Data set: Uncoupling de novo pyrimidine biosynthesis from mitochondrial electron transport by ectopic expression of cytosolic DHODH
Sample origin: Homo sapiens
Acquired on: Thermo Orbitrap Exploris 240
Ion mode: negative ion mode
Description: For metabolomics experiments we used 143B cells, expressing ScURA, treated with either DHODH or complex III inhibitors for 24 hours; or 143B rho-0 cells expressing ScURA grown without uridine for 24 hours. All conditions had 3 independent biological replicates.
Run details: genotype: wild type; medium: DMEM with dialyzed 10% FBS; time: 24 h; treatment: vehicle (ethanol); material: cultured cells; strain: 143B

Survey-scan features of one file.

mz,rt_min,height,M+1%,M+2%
245.043,7.27,6.0e5,-,-
245.924,7.27,5.6e5,-,-
226.862,7.27,4.8e5,-,-
103.999,7.27,4.6e5,-,-
156.025,7.27,4.1e5,-,-
247.921,7.27,4.1e5,-,-
102.020,7.27,3.0e5,-,-
167.834,7.27,2.8e5,-,-
394.975,7.27,2.4e5,-,-
132.868,7.27,2.2e5,-,-
196.065,7.27,2.0e5,-,-
145.014,7.27,1.9e5,-,-
418.112,7.27,1.9e5,-,-
72.009,7.27,1.6e5,-,-
169.051,7.27,1.0e5,-,-
88.004,7.29,1.5e6,-,-
549.175,7.29,1.5e6,22,34
237.124,7.29,1.0e6,-,-
87.009,7.29,9.7e5,-,-
347.074,7.29,8.8e5,-,-
84.009,7.29,5.8e5,-,-
607.134,7.29,5.8e5,-,-
187.061,7.29,4.2e5,-,-
212.979,7.29,4.1e5,-,-
352.027,7.29,3.8e5,-,-
161.057,7.29,3.8e5,-,-
806.277,7.29,3.5e5,-,-
349.071,7.29,3.5e5,-,-
165.041,7.29,3.4e5,-,-
609.131,7.29,3.3e5,-,-
178.977,7.29,3.0e5,-,-
99.009,7.29,3.0e5,-,-
167.837,7.29,2.4e5,-,-
80.917,7.29,2.3e5,-,-
503.160,7.29,1.8e5,-,-
99.045,7.29,1.8e5,-,-
344.978,7.29,1.8e5,-,-
144.030,7.29,1.7e5,-,-
100.971,7.29,1.7e5,-,-
175.061,7.29,1.4e5,-,-
329.006,7.30,8.1e5,-,-
129.056,7.30,6.8e5,-,-
350.030,7.30,6.1e5,-,-
331.002,7.30,5.1e5,-,-
231.099,7.30,4.5e5,-,-
260.980,7.30,3.3e5,-,-
171.066,7.30,3.2e5,-,-
187.098,7.30,3.1e5,-,-
328.169,7.30,2.5e5,-,-
277.050,7.30,2.2e5,-,-
233.043,7.30,1.9e5,-,-
201.077,7.30,1.7e5,-,-
89.024,7.32,2.2e6,-,-
128.035,7.32,1.4e6,-,-
88.040,7.32,8.5e5,-,-
258.982,7.32,3.9e5,-,-
173.046,7.32,2.9e5,-,-
407.989,7.32,2.3e5,-,-
171.006,7.33,2.4e6,-,-
171.103,7.33,9.1e5,-,-
281.249,7.33,6.2e5,-,-
256.096,7.33,5.7e5,-,-
197.022,7.33,5.7e5,-,-
269.249,7.33,4.5e5,-,-
213.150,7.33,3.9e5,-,-
271.228,7.33,3.8e5,-,-
87.045,7.33,1.8e5,-,-
201.113,7.33,1.4e5,-,-
173.118,7.33,1.4e5,-,-
158.082,7.33,1.3e5,-,-
367.105,7.35,8.4e5,17,-
297.244,7.35,6.5e5,24,-
165.019,7.35,4.8e5,-,-
116.035,7.35,3.6e5,-,-
436.159,7.35,3.4e5,-,-
159.066,7.35,3.0e5,-,-
328.116,7.35,2.8e5,-,-
173.082,7.35,2.4e5,-,-
331.555,7.35,2.4e5,-,-
169.087,7.35,2.1e5,-,-
188.093,7.35,1.6e5,-,-
267.197,7.35,1.5e5,-,-
130.051,7.35,1.4e5,-,-
241.217,7.37,6.1e5,-,-
157.087,7.37,3.9e5,-,-
185.082,7.37,3.2e5,-,-
176.010,7.37,2.6e5,-,-
293.010,7.37,2.5e5,-,-
307.115,7.37,2.0e5,-,-
221.082,7.37,1.7e5,-,-
430.993,7.37,1.5e5,-,-
269.212,7.38,1.4e6,-,-
381.109,7.38,1.2e6,-,-
143.035,7.38,4.8e5,-,-
255.226,7.38,4.0e5,-,-
72.993,7.38,3.7e5,-,-
436.112,7.38,2.5e5,-,-
181.966,7.38,2.4e5,-,-
114.020,7.38,2.3e5,-,-
277.033,7.38,2.2e5,-,-
227.165,7.38,2.1e5,-,-
131.071,7.38,1.8e5,-,-
199.000,7.38,1.4e5,-,-
179.056,7.40,1.6e6,9,-
101.024,7.40,1.3e6,-,-
199.170,7.40,9.0e5,-,-
91.022,7.40,6.2e5,-,-
85.030,7.40,4.1e5,-,-
143.071,7.40,4.0e5,-,-
129.019,7.40,3.5e5,-,-
275.054,7.40,3.5e5,-,-
188.068,7.40,2.8e5,-,-
382.047,7.40,2.7e5,-,-
63.809,7.40,2.2e5,-,-
117.056,7.40,1.0e5,-,-
241.145,7.40,8.8e4,-,-
161.046,7.41,7.4e5,-,-
282.065,7.41,5.4e5,-,-
359.119,7.41,5.3e5,-,-
255.242,7.41,3.9e5,-,-
383.099,7.41,2.2e5,-,-
576.030,7.41,1.6e5,-,-
95.014,7.41,1.4e5,-,-
113.024,7.43,1.2e6,-,-
431.091,7.43,7.5e5,-,-
346.055,7.43,4.3e5,-,-
417.187,7.43,3.6e5,-,-
700.076,7.43,3.1e5,-,-
170.997,7.43,3.0e5,-,-
178.072,7.43,1.7e5,-,-
71.014,7.44,1.6e6,-,-
166.054,7.44,6.6e5,-,-
698.078,7.44,6.3e5,-,-
243.028,7.44,5.5e5,-,-
842.165,7.44,5.2e5,32,-
203.020,7.44,5.1e5,-,-
278.981,7.44,4.3e5,-,-
255.224,7.44,4.1e5,-,-
686.099,7.44,3.1e5,-,-
121.030,7.44,2.4e5,-,-
157.051,7.44,2.2e5,-,-
83.014,7.44,1.6e5,-,-
309.109,7.44,1.5e5,-,-
110.025,7.44,1.2e5,-,-
94.981,7.46,1.7e6,-,-
75.009,7.46,1.5e6,-,-
171.139,7.46,5.8e5,-,-
402.164,7.46,5.4e5,-,-
218.067,7.46,5.2e5,-,-
119.035,7.46,4.8e5,-,-
299.259,7.46,2.1e5,-,-
249.109,7.46,1.8e5,-,-
116.072,7.46,1.5e5,-,-
188.056,7.47,1.3e6,-,-
242.052,7.47,6.6e5,-,-
185.118,7.47,5.2e5,-,-
720.060,7.47,2.3e5,-,-
282.252,7.47,1.8e5,-,-
253.217,7.49,9.4e5,-,-
830.152,7.49,3.6e5,-,-
243.039,7.49,1.5e5,-,-
305.064,7.49,1.1e5,-,-
328.059,7.51,1.9e6,12,-
635.142,7.51,6.9e5,-,-
76.519,7.51,2.5e5,-,-
237.134,7.51,2.3e5,-,-
563.179,7.51,2.2e5,-,-
318.980,7.51,1.8e5,-,-
127.051,7.52,1.4e6,-,-
213.186,7.52,3.4e5,-,-
434.134,7.52,1.2e5,-,-
227.202,7.54,9.1e5,-,-
321.087,7.54,5.2e5,-,-
199.134,7.54,4.4e5,-,-
496.109,7.54,4.1e5,-,-
205.160,7.54,1.7e5,-,-
613.160,7.55,1.6e6,27,-
433.103,7.55,4.5e5,-,-
157.123,7.55,2.9e5,-,-
270.216,7.55,2.7e5,-,-
481.164,7.55,2.6e5,-,-
199.098,7.55,2.2e5,-,-
475.147,7.55,1.9e5,-,-
517.164,7.55,1.8e5,-,-
183.103,7.55,1.5e5,-,-
96.009,7.55,1.3e5,-,-
146.046,7.57,1.7e6,-,-
493.119,7.57,7.1e5,-,-
356.149,7.57,5.2e5,-,-
288.066,7.57,3.3e5,-,-
457.167,7.57,3.0e5,-,-
183.036,7.57,3.0e5,-,-
495.115,7.57,2.5e5,-,-
291.210,7.57,1.5e5,-,-
181.039,7.58,7.6e5,-,-
306.085,7.58,4.9e5,-,-
510.060,7.58,2.1e5,-,-
167.044,7.60,5.8e5,-,-
809.175,7.60,5.1e5,-,-
96.977,7.60,3.2e5,-,-
188.059,7.60,2.2e5,-,-
249.055,7.60,2.1e5,-,-
157.051,7.60,1.9e5,-,-
187.061,7.60,1.5e5,-,-
663.105,7.61,1.5e6,-,-
272.089,7.61,7.4e5,-,-
347.050,7.61,4.5e5,-,-
508.065,7.61,3.8e5,-,-
314.116,7.61,3.2e5,-,-
76.519,7.61,2.6e5,-,-
488.181,7.61,2.3e5,-,-
329.087,7.61,2.2e5,-,-
76.970,7.63,1.2e6,-,-
146.059,7.63,9.8e5,-,-
306.064,7.63,5.0e5,-,-
226.864,7.63,4.8e5,-,-
255.224,7.63,3.7e5,-,-
194.906,7.63,3.4e5,-,-
662.603,7.63,2.6e5,-,-
109.041,7.63,2.3e5,-,-
700.075,7.63,2.3e5,-,-
228.099,7.63,2.2e5,-,-
73.567,7.63,2.1e5,-,-
143.108,7.63,1.8e5,-,-
766.109,7.63,1.5e5,-,-
808.171,7.64,1.5e6,-,-
172.958,7.64,3.0e5,-,-
63.808,7.64,1.9e5,-,-
130.087,7.64,1.7e5,-,-
234.923,7.64,1.6e5,-,-
97.041,7.64,1.6e5,-,-
319.027,7.66,2.0e6,-,-
540.053,7.66,1.7e6,20,-
487.178,7.66,1.3e6,-,-
314.097,7.66,6.7e5,-,-
208.935,7.66,2.2e5,-,-
296.942,7.66,2.1e5,-,-
199.000,7.66,2.0e5,-,-
212.979,7.66,1.7e5,-,-
60.986,7.68,6.3e5,-,-
96.977,7.68,5.1e5,-,-
309.076,7.68,4.8e5,-,-
110.985,7.68,3.1e5,-,-
147.030,7.68,2.6e5,-,-
114.056,7.68,1.6e5,-,-
273.092,7.68,1.3e5,-,-
193.035,7.68,1.2e5,-,-
328.128,7.69,1.6e6,11,-
95.980,7.69,8.2e5,-,-
121.041,7.69,6.1e5,-,-
306.088,7.69,4.9e5,-,-
82.030,7.69,3.8e5,-,-
173.118,7.69,1.6e5,-,-
223.028,7.69,1.1e5,-,-
182.059,7.71,1.6e6,-,-
218.067,7.71,5.5e5,-,-
146.050,7.71,3.2e5,-,-
295.094,7.71,2.9e5,-,-
664.106,7.71,2.8e5,-,-
185.155,7.71,2.8e5,-,-
87.045,7.71,2.1e5,-,-
99.045,7.71,2.0e5,-,-
306.093,7.71,2.0e5,-,-
377.085,7.72,3.6e5,-,-
845.167,7.72,2.9e5,-,-
76.520,7.72,2.9e5,-,-
809.154,7.72,2.1e5,-,-
309.084,7.72,1.9e5,-,-
228.205,7.72,1.3e5,-,-
257.078,7.74,2.3e5,-,-
103.999,7.74,2.1e5,-,-
165.019,7.74,1.9e5,-,-
305.045,7.75,1.0e6,-,-
488.162,7.77,1.7e6,17,-
101.061,7.77,1.3e6,-,-
511.124,7.77,2.7e5,-,-
434.087,7.77,2.1e5,-,-
379.082,7.77,1.6e5,-,-
166.994,7.77,1.5e5,-,-
341.108,7.78,1.9e6,19,-
131.046,7.78,1.7e6,-,-
489.142,7.78,1.7e6,-,-
304.061,7.78,1.0e6,-,-
314.112,7.78,2.3e5,-,-
113.036,7.78,1.9e5,-,-
184.961,7.78,1.8e5,-,-
152.535,7.80,7.3e5,-,-
170.046,7.80,3.8e5,-,-
672.208,7.80,2.4e5,-,-
126.020,7.80,1.1e5,-,-
231.062,7.82,1.4e6,-,-
306.048,7.82,2.0e5,-,-
159.066,7.82,1.9e5,-,-
819.261,7.83,3.3e5,-,-
361.996,7.83,2.2e5,-,-
145.060,7.83,1.9e5,-,-
430.993,7.83,1.3e5,-,-
175.044,7.85,1.6e6,-,-
308.080,7.85,9.3e5,-,-
307.074,7.85,9.1e5,-,-
98.025,7.85,6.1e5,-,-
302.099,7.85,2.8e5,-,-
796.226,7.86,6.5e5,28,-
490.146,7.86,3.3e5,-,-
704.198,7.88,2.4e5,-,-
343.090,7.88,1.9e5,-,-
475.111,7.88,1.9e5,-,-
254.221,7.88,1.7e5,-,-
261.073,7.89,7.0e5,-,-
521.132,7.89,6.8e5,-,-
382.550,7.89,3.2e5,-,-
315.081,7.92,1.6e6,-,-
147.043,7.92,3.5e5,-,-
129.039,7.92,2.1e5,-,-
199.000,7.92,2.1e5,-,-
281.161,7.92,1.7e5,-,-
283.192,7.92,1.6e5,-,-
143.108,7.92,1.5e5,-,-
168.028,7.94,5.1e5,-,-
243.062,7.94,3.0e5,-,-
544.167,7.94,2.1e5,-,-
102.020,7.94,1.9e5,-,-
205.160,7.94,1.4e5,-,-
102.056,7.95,1.5e6,-,-
397.114,7.95,4.9e5,-,-
349.018,7.95,2.9e5,-,-
681.213,7.95,2.5e5,-,-
94.981,7.97,1.8e6,-,-
476.165,7.97,7.1e5,-,-
498.146,7.97,3.3e5,-,-
293.099,7.97,2.4e5,-,-
199.098,7.97,1.5e5,-,-
727.233,7.97,1.5e5,-,-
78.959,7.99,1.6e6,-,-
182.964,7.99,5.6e5,-,-
659.231,8.00,1.4e6,29,-
95.962,8.00,3.0e5,-,-
806.284,8.00,1.9e5,-,-
168.043,8.02,1.5e6,-,-
842.297,8.02,6.1e5,39,-
152.012,8.02,1.7e5,-,-
60.968,8.02,1.3e5,-,-
218.035,8.03,1.2e6,-,-
122.985,8.03,6.0e5,-,-
512.178,8.03,2.9e5,-,-
477.168,8.03,1.5e5,-,-
116.072,8.03,1.4e5,-,-
112.986,8.05,2.3e6,-,-
132.030,8.05,1.6e6,-,-
695.244,8.05,8.0e5,37,-
427.125,8.05,5.7e5,-,-
878.310,8.05,1.9e5,-,-
99.045,8.05,1.4e5,-,-
123.993,8.05,1.1e5,-,-
130.051,8.06,1.0e6,-,-
280.036,8.06,7.6e5,-,-
80.965,8.06,5.3e5,-,-
156.030,8.06,4.2e5,-,-
220.033,8.06,3.7e5,-,-
287.101,8.06,2.8e5,-,-
175.038,8.06,2.2e5,-,-
187.098,8.06,2.1e5,-,-
167.035,8.06,1.9e5,-,-
169.087,8.06,1.1e5,-,-
115.004,8.08,4.5e5,-,-
534.160,8.08,1.6e5,-,-
239.140,8.09,3.7e5,-,-
548.191,8.09,3.7e5,-,-
168.989,8.09,2.3e5,-,-
228.205,8.09,1.3e5,-,-
114.020,8.11,1.1e6,-,-
88.040,8.11,8.0e5,-,-
351.093,8.11,2.9e5,-,-
175.092,8.11,1.5e5,-,-
121.029,8.11,1.3e5,-,-
95.980,8.11,1.2e5,-,-
60.986,8.12,6.2e5,-,-
357.154,8.14,4.1e5,-,-
468.129,8.14,3.0e5,-,-
96.009,8.14,1.5e5,-,-
67.342,8.16,8.9e5,-,-
160.062,8.16,1.9e5,-,-
430.993,8.16,1.3e5,-,-
131.083,8.17,7.7e5,-,-
343.124,8.17,1.3e5,-,-
174.088,8.19,2.3e6,-,-
789.140,8.19,1.3e6,25,-
215.129,8.19,1.5e5,-,-
67.453,8.20,5.6e5,-,-
170.997,8.20,1.3e5,-,-
273.038,8.22,2.9e5,-,-
116.035,8.22,2.3e5,-,-
103.040,8.22,1.3e5,-,-
300.049,8.23,2.2e6,11,-
811.122,8.23,2.7e5,-,-
213.186,8.23,2.1e5,-,-
99.009,8.23,1.3e5,-,-
377.085,8.25,2.3e5,-,-
173.082,8.25,2.3e5,-,-
89.043,8.25,1.7e5,-,-
